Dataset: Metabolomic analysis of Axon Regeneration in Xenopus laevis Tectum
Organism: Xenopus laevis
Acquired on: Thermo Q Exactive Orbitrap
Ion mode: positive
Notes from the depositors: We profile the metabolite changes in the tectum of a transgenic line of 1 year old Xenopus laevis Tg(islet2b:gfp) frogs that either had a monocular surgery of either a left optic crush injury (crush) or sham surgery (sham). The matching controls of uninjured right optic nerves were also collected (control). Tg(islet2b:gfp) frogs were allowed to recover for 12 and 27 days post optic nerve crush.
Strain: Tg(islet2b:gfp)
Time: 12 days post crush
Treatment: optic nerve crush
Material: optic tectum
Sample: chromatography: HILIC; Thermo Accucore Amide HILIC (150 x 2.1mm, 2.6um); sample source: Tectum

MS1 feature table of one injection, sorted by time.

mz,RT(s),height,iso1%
245.1275,223,1.5e5,-
836.5397,223,1.4e5,-
665.4165,223,9.7e4,-
210.1593,223,9.2e4,-
454.2910,226,2.9e5,-
94.0653,226,2.2e5,-
452.2753,226,1.5e5,-
709.4426,226,1.0e5,-
84.0577,227,6.8e5,-
83.0553,227,2.0e5,-
83.0679,227,1.7e5,-
91.1134,229,5.7e5,-
98.0966,229,1.3e5,-
524.3692,231,7.9e5,27
184.0726,231,3.3e5,-
127.0863,231,2.4e5,-
492.3065,231,2.4e5,24
142.1415,231,2.1e5,-
508.3379,231,2.1e5,34
343.2941,231,1.3e5,-
883.5282,231,1.2e5,-
520.3379,232,1.0e6,35
84.0577,232,7.2e5,-
570.3533,232,4.9e5,32
468.3067,232,4.0e5,26
83.0562,232,2.4e5,-
546.3532,232,1.9e5,33
83.0858,232,1.1e5,-
508.3741,233,1.5e5,-
518.3221,233,1.3e5,-
88.1124,234,2.5e5,-
731.4556,234,1.3e5,-
362.2521,234,1.2e5,-
103.1248,234,1.2e5,-
542.2860,234,1.0e5,-
198.1118,235,1.1e5,-
775.4818,235,9.7e4,124
77.0713,236,1.3e5,-
147.1204,236,1.2e5,-
152.0562,237,3.9e5,-
